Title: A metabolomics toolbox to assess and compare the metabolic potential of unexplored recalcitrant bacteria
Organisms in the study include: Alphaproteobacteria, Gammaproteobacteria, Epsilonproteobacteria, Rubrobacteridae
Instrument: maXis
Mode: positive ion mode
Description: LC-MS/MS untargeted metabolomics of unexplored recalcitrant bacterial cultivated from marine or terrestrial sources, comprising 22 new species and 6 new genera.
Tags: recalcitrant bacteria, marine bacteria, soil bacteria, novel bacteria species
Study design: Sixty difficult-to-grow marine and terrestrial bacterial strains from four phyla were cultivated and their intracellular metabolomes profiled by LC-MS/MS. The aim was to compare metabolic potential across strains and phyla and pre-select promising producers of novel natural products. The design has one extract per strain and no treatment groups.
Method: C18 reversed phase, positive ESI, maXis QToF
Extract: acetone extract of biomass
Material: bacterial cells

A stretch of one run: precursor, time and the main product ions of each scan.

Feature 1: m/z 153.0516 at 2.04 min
(110.035, 100)
(136.014, 76)
(110.009, 9)
(81.008, 9)
(137.017, 7)
(68.982, 6)

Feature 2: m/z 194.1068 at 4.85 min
(136.065, 100)
(145.070, 62)
(127.059, 45)
(118.054, 19)
(96.996, 16)
(115.007, 13)
(155.038, 9)
(173.049, 8)
(79.021, 8)
(154.074, 6)
(125.055, 5)
(59.049, 5)
(107.044, 5)
(116.048, 4)

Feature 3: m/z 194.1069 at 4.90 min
(136.065, 100)
(145.070, 54)
(127.059, 48)
(118.054, 23)
(96.996, 15)
(155.038, 12)
(115.007, 10)
(173.049, 7)
(116.049, 6)
(154.076, 6)
(125.055, 5)
(59.049, 4)

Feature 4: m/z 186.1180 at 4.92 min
(128.076, 100)
(119.071, 50)
(137.081, 24)
(129.076, 21)
(110.065, 19)
(139.060, 11)
(121.050, 9)
(120.069, 7)
(157.071, 7)
(138.081, 5)
(111.064, 5)

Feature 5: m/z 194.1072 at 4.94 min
(136.065, 100)
(145.070, 50)
(127.059, 48)
(118.054, 25)
(96.996, 15)
(115.007, 12)
(155.038, 11)
(173.049, 9)
(154.076, 6)
(116.049, 6)
(59.049, 5)
(78.022, 5)
(87.028, 4)

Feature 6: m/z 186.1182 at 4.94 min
(128.076, 100)
(119.071, 46)
(137.081, 27)
(110.065, 23)
(129.075, 16)
(121.050, 9)
(120.070, 8)
(139.060, 8)
(157.071, 7)
(81.018, 4)
(99.029, 4)

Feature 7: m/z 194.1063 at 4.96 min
(136.065, 100)
(145.070, 54)
(127.060, 48)
(118.054, 21)
(96.997, 19)
(155.039, 11)
(115.007, 10)
(116.049, 8)
(173.049, 6)
(154.075, 6)
(125.054, 5)
(59.049, 5)
(137.028, 4)

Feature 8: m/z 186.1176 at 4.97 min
(128.076, 100)
(119.071, 41)
(110.066, 24)
(137.081, 23)
(129.075, 16)
(139.061, 11)
(120.070, 8)
(121.050, 7)
(138.081, 5)
(99.030, 5)
(157.071, 5)
(79.054, 4)

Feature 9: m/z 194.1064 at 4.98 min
(136.065, 100)
(145.070, 54)
(127.059, 47)
(118.054, 24)
(96.996, 17)
(115.007, 12)
(155.038, 11)
(173.049, 7)
(116.049, 6)
(154.075, 6)
(78.022, 5)
(125.054, 5)
(87.028, 4)

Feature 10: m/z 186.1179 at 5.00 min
(128.076, 100)
(119.071, 45)
(137.081, 22)
(110.066, 20)
(129.075, 20)
(139.060, 10)
(120.070, 7)
(138.081, 7)
(121.050, 6)
(157.071, 6)
(81.018, 5)
(99.029, 4)

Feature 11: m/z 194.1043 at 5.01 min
(136.065, 100)
(145.070, 53)
(127.059, 47)
(118.054, 24)
(96.996, 16)
(155.038, 10)
(115.007, 10)
(173.049, 7)
(116.049, 6)
(154.075, 6)
(59.049, 5)
(107.044, 4)

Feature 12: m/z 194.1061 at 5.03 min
(136.065, 100)
(145.070, 59)
(127.060, 51)
(118.054, 27)
(96.996, 13)
(155.038, 13)
(115.007, 9)
(173.049, 7)
(116.049, 7)
(154.076, 5)
(59.049, 5)
(107.044, 4)

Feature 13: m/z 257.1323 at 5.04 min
(139.073, 100)
(141.049, 16)
(199.091, 16)
(217.102, 11)
(99.039, 11)
(140.077, 10)
(159.060, 10)
(117.049, 6)
(177.071, 4)

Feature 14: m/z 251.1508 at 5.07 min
(145.070, 100)
(136.065, 65)
(194.107, 45)
(127.059, 21)
(154.075, 16)
(96.996, 14)
(115.007, 13)
(251.151, 7)
(155.038, 7)
(78.022, 7)
(173.048, 6)
(118.054, 6)

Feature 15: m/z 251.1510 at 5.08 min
(145.070, 100)
(136.065, 64)
(194.107, 35)
(154.076, 16)
(127.060, 15)
(96.996, 11)
(115.007, 8)
(251.151, 6)
(155.038, 5)
(59.049, 5)
(137.027, 5)
(118.054, 4)
(78.022, 4)

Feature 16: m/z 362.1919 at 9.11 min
(362.191, 100)

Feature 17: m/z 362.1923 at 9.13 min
(362.191, 100)
(89.059, 7)
(144.076, 4)

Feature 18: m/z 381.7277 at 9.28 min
(144.077, 100)
(89.060, 72)
(166.091, 40)
(177.113, 37)
(133.086, 34)
(188.104, 25)

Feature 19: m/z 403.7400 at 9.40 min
(89.060, 100)
(166.091, 55)
(144.077, 45)
(133.085, 34)
(177.112, 27)

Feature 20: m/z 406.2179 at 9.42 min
(406.217, 100)
(89.059, 4)

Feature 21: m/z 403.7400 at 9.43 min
(89.060, 100)
(133.085, 56)
(166.090, 51)
(144.077, 51)
(177.111, 29)

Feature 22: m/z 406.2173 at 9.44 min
(406.218, 100)
(89.059, 5)
(144.077, 5)
(166.090, 4)
(133.086, 4)

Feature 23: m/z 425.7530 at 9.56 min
(89.060, 100)
(144.077, 80)
(133.086, 55)
(166.090, 45)
(188.105, 36)

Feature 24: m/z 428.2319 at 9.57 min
(428.231, 100)
(89.060, 5)
(133.085, 4)

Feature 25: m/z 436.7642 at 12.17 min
(199.134, 100)
(109.101, 25)

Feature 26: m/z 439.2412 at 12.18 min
(439.241, 100)
(199.133, 23)

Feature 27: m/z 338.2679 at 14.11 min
(338.268, 100)
(336.252, 16)
(151.009, 5)

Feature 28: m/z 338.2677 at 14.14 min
(338.268, 100)
(336.252, 19)
(151.008, 6)

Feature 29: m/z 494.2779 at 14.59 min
(494.278, 100)
(199.134, 27)
(109.102, 6)

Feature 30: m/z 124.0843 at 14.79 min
(124.087, 100)
(122.096, 15)
(83.061, 6)
(108.045, 6)

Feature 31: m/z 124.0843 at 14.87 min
(124.087, 100)
(122.096, 13)
(83.060, 9)
(84.960, 5)

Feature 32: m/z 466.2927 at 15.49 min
(311.259, 100)
(312.262, 21)
(83.085, 4)

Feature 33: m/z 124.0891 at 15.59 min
(124.087, 100)
(122.097, 13)
(83.061, 7)
(84.960, 4)

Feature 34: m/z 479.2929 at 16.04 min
(479.291, 100)

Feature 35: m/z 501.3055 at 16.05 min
(501.305, 100)

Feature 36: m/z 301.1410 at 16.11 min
(301.141, 100)
(245.079, 14)

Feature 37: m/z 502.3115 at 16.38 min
(502.311, 100)
(445.232, 42)
(500.296, 18)
(500.796, 11)
(446.234, 7)
(325.275, 6)
(307.265, 5)
(95.085, 5)
(120.966, 5)

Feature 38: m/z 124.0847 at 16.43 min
(124.087, 100)
(122.097, 18)
(83.060, 5)

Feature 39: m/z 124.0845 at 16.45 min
(124.087, 100)
(122.097, 14)
(83.061, 5)

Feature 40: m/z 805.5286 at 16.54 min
(805.529, 100)
(749.510, 5)
